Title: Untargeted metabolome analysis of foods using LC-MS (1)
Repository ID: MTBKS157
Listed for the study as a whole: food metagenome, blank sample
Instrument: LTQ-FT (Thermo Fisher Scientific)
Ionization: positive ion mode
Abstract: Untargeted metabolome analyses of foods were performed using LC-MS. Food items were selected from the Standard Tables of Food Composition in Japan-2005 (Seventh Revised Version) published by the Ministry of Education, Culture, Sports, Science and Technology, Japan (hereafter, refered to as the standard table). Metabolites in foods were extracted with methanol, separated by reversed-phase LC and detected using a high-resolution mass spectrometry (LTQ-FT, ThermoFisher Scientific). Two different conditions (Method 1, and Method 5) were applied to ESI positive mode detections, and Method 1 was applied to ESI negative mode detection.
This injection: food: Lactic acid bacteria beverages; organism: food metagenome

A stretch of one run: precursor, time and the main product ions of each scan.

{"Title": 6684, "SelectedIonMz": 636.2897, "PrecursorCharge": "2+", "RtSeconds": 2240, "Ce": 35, "mzs": [212.122, 422.232, 440.252, 478.318, 513.721, 514.453, 565.393, 566.388, 619.052, 622.273, 623.262, 627.839, 650.342, 651.399, 707.366, 708.397, 795.395, 832.411, 833.413, 834.470, 1027.373, 1125.625], "intensities": [15, 15, 19, 17, 47, 19, 20, 18, 54, 83, 59, 68, 38, 53, 28, 28, 25, 83, 100, 25, 20, 15]}

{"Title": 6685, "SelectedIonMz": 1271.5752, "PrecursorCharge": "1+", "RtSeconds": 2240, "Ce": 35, "mzs": [776.524, 809.334, 815.420, 832.354, 896.528, 923.660, 1025.503, 1026.477, 1037.414, 1043.461, 1089.620, 1106.374, 1107.382, 1124.605, 1156.722, 1235.622, 1236.573, 1253.537, 1254.569], "intensities": [2, 3, 2, 30, 2, 6, 5, 8, 6, 100, 3, 4, 3, 8, 3, 3, 4, 15, 15]}

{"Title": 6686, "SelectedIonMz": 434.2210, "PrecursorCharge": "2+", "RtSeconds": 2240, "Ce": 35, "mzs": [263.188, 264.179, 312.845, 321.443, 352.052, 355.125, 355.857, 360.737, 361.466, 379.479, 382.347, 411.448, 425.443, 450.470, 468.253, 513.407, 577.427, 578.275, 587.542, 605.371, 606.417, 720.428], "intensities": [46, 6, 5, 27, 2, 3, 2, 12, 6, 4, 3, 17, 22, 3, 3, 6, 5, 3, 4, 100, 31, 6]}

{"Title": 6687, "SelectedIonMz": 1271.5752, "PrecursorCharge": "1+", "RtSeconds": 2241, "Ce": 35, "mzs": [650.396, 832.389, 833.513, 905.573, 923.538, 1025.472, 1026.458, 1027.590, 1037.402, 1043.462, 1044.546, 1106.520, 1107.605, 1124.475, 1125.607, 1156.534, 1235.584, 1236.563, 1237.576, 1253.581, 1254.480, 1255.549], "intensities": [8, 31, 9, 5, 8, 4, 8, 5, 7, 100, 41, 4, 4, 12, 7, 4, 4, 6, 4, 17, 19, 7]}

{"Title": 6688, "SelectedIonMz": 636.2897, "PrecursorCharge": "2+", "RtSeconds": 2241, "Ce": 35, "mzs": [440.129, 513.816, 514.619, 565.255, 566.284, 605.230, 619.539, 622.275, 623.306, 624.334, 628.196, 650.435, 651.415, 652.333, 708.429, 709.421, 795.391, 796.521, 832.468, 833.443, 834.413, 1039.044], "intensities": [27, 30, 31, 16, 16, 18, 66, 52, 81, 58, 88, 29, 36, 40, 24, 21, 23, 27, 28, 81, 100, 19]}

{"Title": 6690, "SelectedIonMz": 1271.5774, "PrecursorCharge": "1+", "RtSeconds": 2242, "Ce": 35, "mzs": [622.246, 650.199, 707.324, 832.483, 905.475, 923.574, 1025.608, 1026.563, 1037.605, 1043.595, 1089.696, 1107.468, 1124.641, 1236.658, 1253.558, 1254.671], "intensities": [3, 3, 3, 28, 3, 8, 5, 6, 4, 100, 3, 3, 12, 7, 17, 12]}

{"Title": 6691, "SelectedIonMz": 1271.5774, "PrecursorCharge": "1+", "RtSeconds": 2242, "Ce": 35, "mzs": [650.370, 814.398, 832.458, 833.464, 923.368, 924.298, 1025.779, 1026.573, 1027.523, 1037.352, 1043.484, 1044.530, 1106.403, 1107.462, 1124.517, 1125.568, 1156.527, 1236.502, 1237.494, 1253.563, 1254.514, 1255.523], "intensities": [4, 4, 31, 13, 4, 4, 7, 7, 5, 4, 100, 54, 4, 7, 11, 7, 4, 5, 4, 15, 23, 9]}

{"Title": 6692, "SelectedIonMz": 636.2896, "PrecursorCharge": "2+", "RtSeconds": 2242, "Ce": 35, "mzs": [212.043, 440.227, 478.176, 513.851, 514.612, 565.341, 619.643, 622.316, 623.332, 624.320, 628.063, 650.328, 651.403, 652.477, 708.396, 795.411, 796.452, 832.451, 833.459, 834.420, 1026.711, 1126.579], "intensities": [13, 19, 13, 30, 16, 18, 40, 39, 56, 32, 100, 16, 32, 19, 22, 17, 14, 35, 63, 53, 18, 15]}

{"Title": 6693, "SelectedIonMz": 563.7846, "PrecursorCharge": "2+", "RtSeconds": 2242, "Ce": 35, "mzs": [324.190, 342.120, 409.199, 437.313, 449.608, 453.105, 471.253, 472.286, 497.682, 540.271, 545.285, 546.011, 552.374, 554.777, 569.484, 656.418, 664.053, 785.400, 881.387, 976.567, 993.891, 994.581], "intensities": [7, 6, 4, 6, 4, 13, 33, 5, 9, 42, 6, 4, 23, 13, 15, 59, 7, 17, 23, 13, 6, 100]}

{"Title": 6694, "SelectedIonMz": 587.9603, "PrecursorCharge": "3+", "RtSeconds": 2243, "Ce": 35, "mzs": [263.254, 362.124, 393.779, 533.279, 572.955, 578.742, 686.006, 718.584, 750.749, 751.595, 880.483, 976.446, 977.635], "intensities": [7, 5, 4, 13, 3, 4, 17, 8, 100, 5, 2, 3, 5]}

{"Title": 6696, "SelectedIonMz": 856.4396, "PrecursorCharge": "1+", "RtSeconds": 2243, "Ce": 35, "mzs": [397.168, 496.308, 593.138, 610.398, 643.381, 692.479, 709.441], "intensities": [4, 6, 3, 12, 100, 6, 20]}

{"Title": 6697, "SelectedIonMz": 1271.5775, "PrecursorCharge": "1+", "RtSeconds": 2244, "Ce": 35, "mzs": [650.422, 794.546, 795.548, 815.491, 832.475, 833.526, 1026.486, 1027.312, 1037.348, 1038.337, 1043.428, 1044.484, 1107.618, 1108.541, 1124.413, 1125.571, 1235.523, 1236.484, 1237.665, 1253.660, 1254.543, 1255.599], "intensities": [4, 5, 5, 4, 39, 11, 9, 5, 6, 6, 100, 97, 8, 5, 9, 11, 7, 8, 7, 23, 39, 13]}

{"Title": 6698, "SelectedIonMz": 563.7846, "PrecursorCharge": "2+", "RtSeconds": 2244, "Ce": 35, "mzs": [342.143, 409.286, 437.338, 454.735, 471.294, 472.325, 497.643, 530.231, 540.244, 545.310, 546.148, 549.864, 551.467, 552.316, 554.747, 569.349, 656.437, 663.712, 785.405, 881.562, 976.469, 994.571], "intensities": [7, 6, 10, 6, 32, 6, 7, 6, 56, 6, 7, 5, 5, 25, 14, 17, 68, 6, 19, 32, 16, 100]}

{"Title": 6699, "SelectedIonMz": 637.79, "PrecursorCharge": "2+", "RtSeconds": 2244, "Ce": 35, "mzs": [440.264, 441.255, 514.336, 565.260, 566.360, 619.643, 622.293, 623.298, 624.373, 628.279, 650.348, 651.349, 652.392, 707.466, 708.456, 795.515, 796.413, 832.521, 833.494, 834.455, 1027.588, 1045.523], "intensities": [26, 20, 31, 29, 23, 47, 55, 82, 50, 80, 31, 55, 42, 18, 21, 19, 22, 43, 76, 100, 26, 17]}

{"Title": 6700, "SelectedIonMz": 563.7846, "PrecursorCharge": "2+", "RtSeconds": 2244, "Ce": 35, "mzs": [324.211, 330.158, 342.145, 409.404, 453.157, 455.332, 471.226, 472.256, 497.876, 530.367, 540.290, 541.273, 552.355, 555.023, 656.405, 657.335, 785.387, 881.417, 882.478, 976.739, 994.505, 995.576], "intensities": [7, 6, 7, 8, 7, 8, 28, 10, 10, 6, 59, 12, 26, 9, 54, 14, 9, 22, 7, 7, 100, 38]}

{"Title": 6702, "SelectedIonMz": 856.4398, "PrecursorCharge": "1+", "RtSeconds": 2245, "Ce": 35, "mzs": [397.282, 496.256, 593.410, 610.391, 643.366, 692.549, 709.510], "intensities": [2, 5, 3, 14, 100, 5, 21]}

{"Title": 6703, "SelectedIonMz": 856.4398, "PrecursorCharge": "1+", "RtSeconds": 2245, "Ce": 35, "mzs": [397.273, 496.343, 593.336, 610.367, 611.403, 643.414, 644.462, 692.339, 693.493, 709.473, 710.452], "intensities": [3, 4, 3, 9, 3, 100, 34, 6, 2, 18, 7]}

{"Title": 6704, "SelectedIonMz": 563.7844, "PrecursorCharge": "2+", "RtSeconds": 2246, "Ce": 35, "mzs": [246.117, 324.187, 330.250, 342.061, 409.318, 437.402, 453.177, 455.452, 471.220, 472.391, 497.855, 530.366, 540.418, 545.853, 552.351, 554.827, 569.413, 656.487, 785.349, 881.424, 976.549, 994.580], "intensities": [5, 11, 6, 5, 5, 7, 4, 5, 34, 4, 12, 7, 40, 4, 29, 10, 19, 57, 19, 20, 7, 100]}

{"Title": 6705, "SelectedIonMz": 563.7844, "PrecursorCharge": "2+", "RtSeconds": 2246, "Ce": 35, "mzs": [229.070, 246.165, 324.176, 330.285, 437.401, 453.251, 471.299, 472.333, 498.036, 540.273, 541.215, 552.283, 554.944, 569.503, 656.365, 657.523, 785.304, 881.425, 882.449, 976.742, 994.545, 995.503], "intensities": [7, 6, 7, 8, 7, 8, 38, 13, 13, 45, 8, 35, 13, 7, 51, 9, 19, 22, 8, 7, 100, 30]}

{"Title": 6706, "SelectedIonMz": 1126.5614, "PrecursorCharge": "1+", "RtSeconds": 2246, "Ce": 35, "mzs": [409.424, 437.400, 455.390, 524.282, 552.265, 569.451, 635.159, 653.416, 656.332, 766.565, 785.380, 861.436, 881.408, 889.680, 898.517, 958.645, 976.503, 994.511, 995.118, 1104.840, 1108.787, 1109.603], "intensities": [4, 4, 4, 3, 11, 75, 4, 3, 28, 3, 12, 5, 5, 3, 6, 5, 19, 100, 3, 4, 13, 13]}

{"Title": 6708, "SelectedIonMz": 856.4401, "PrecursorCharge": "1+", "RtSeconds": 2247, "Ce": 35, "mzs": [397.298, 496.299, 593.437, 610.436, 643.378, 692.411, 709.492], "intensities": [2, 5, 2, 11, 100, 4, 20]}

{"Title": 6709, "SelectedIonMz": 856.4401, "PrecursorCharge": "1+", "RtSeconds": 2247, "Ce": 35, "mzs": [397.199, 496.409, 497.378, 593.400, 610.410, 611.515, 643.355, 644.414, 692.317, 693.509, 709.382, 710.504, 839.461], "intensities": [4, 4, 4, 4, 12, 4, 100, 47, 6, 2, 18, 11, 3]}

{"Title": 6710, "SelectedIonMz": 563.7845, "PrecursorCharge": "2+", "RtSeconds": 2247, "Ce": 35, "mzs": [324.102, 342.145, 409.347, 453.169, 455.513, 471.301, 472.243, 497.860, 530.449, 540.277, 541.374, 546.017, 552.371, 554.925, 656.376, 657.478, 785.348, 881.498, 882.452, 976.608, 994.530, 995.588], "intensities": [8, 6, 7, 8, 8, 38, 11, 13, 6, 58, 8, 5, 31, 17, 66, 14, 17, 28, 5, 7, 100, 35]}

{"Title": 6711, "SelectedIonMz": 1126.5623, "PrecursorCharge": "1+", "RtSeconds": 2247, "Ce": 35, "mzs": [437.270, 524.199, 552.342, 569.396, 635.355, 653.232, 656.452, 766.605, 785.442, 865.567, 881.466, 889.562, 898.539, 958.899, 966.105, 976.557, 994.592, 1090.531, 1108.575, 1109.545], "intensities": [6, 6, 12, 63, 2, 5, 22, 2, 9, 2, 11, 4, 9, 2, 3, 35, 100, 3, 10, 12]}

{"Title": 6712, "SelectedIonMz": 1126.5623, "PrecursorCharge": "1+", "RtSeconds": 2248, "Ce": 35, "mzs": [437.385, 455.267, 524.347, 552.366, 569.382, 570.372, 635.315, 653.389, 656.395, 657.355, 785.408, 881.425, 882.592, 898.568, 967.343, 976.494, 977.451, 994.508, 995.502, 1108.625, 1109.546, 1110.574], "intensities": [5, 4, 6, 9, 76, 18, 4, 4, 36, 10, 14, 12, 5, 7, 4, 29, 10, 100, 53, 10, 13, 4]}

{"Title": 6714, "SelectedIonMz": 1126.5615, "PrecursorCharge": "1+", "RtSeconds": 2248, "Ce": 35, "mzs": [437.334, 524.352, 552.261, 569.365, 637.230, 652.981, 656.414, 734.314, 766.326, 785.455, 847.631, 863.324, 879.273, 881.453, 889.496, 898.376, 958.496, 966.520, 976.557, 994.502, 1108.483, 1109.614], "intensities": [7, 8, 6, 56, 4, 5, 32, 3, 8, 8, 4, 5, 3, 11, 6, 5, 3, 5, 25, 100, 11, 11]}

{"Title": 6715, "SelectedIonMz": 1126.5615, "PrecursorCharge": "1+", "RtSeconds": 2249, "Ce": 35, "mzs": [437.411, 455.348, 524.330, 552.386, 553.369, 569.348, 570.315, 656.421, 657.479, 767.152, 785.230, 786.409, 863.528, 881.696, 898.369, 976.441, 977.548, 994.539, 995.504, 1108.562, 1109.592, 1110.449], "intensities": [4, 5, 7, 8, 4, 79, 21, 30, 12, 4, 6, 7, 4, 4, 11, 20, 13, 100, 56, 13, 15, 7]}

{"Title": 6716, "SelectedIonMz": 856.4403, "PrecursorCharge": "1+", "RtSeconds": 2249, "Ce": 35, "mzs": [397.268, 496.336, 497.306, 593.397, 610.358, 611.445, 643.375, 644.453, 692.356, 693.382, 709.413, 710.516], "intensities": [5, 6, 3, 5, 12, 3, 100, 40, 5, 3, 20, 10]}

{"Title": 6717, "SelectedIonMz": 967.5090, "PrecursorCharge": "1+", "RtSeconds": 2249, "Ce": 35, "mzs": [381.353, 472.470, 492.427, 494.345, 569.520, 605.226, 609.572, 623.521, 626.351, 649.326, 704.352, 722.373, 732.540, 755.550, 760.252, 789.290, 807.416, 817.465, 835.535, 932.568, 949.552, 950.517], "intensities": [3, 3, 5, 9, 26, 8, 4, 4, 22, 3, 3, 11, 5, 24, 5, 3, 7, 17, 100, 4, 20, 10]}

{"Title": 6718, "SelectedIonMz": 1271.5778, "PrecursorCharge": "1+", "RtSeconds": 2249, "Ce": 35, "mzs": [651.524, 832.403, 833.425, 906.461, 924.585, 1021.514, 1026.505, 1027.521, 1038.559, 1043.504, 1044.538, 1045.518, 1107.506, 1108.509, 1125.525, 1157.444, 1236.558, 1237.496, 1238.577, 1254.567, 1255.590, 1256.658], "intensities": [3, 13, 21, 3, 7, 2, 7, 6, 6, 23, 100, 10, 5, 5, 9, 3, 3, 5, 2, 18, 20, 3]}
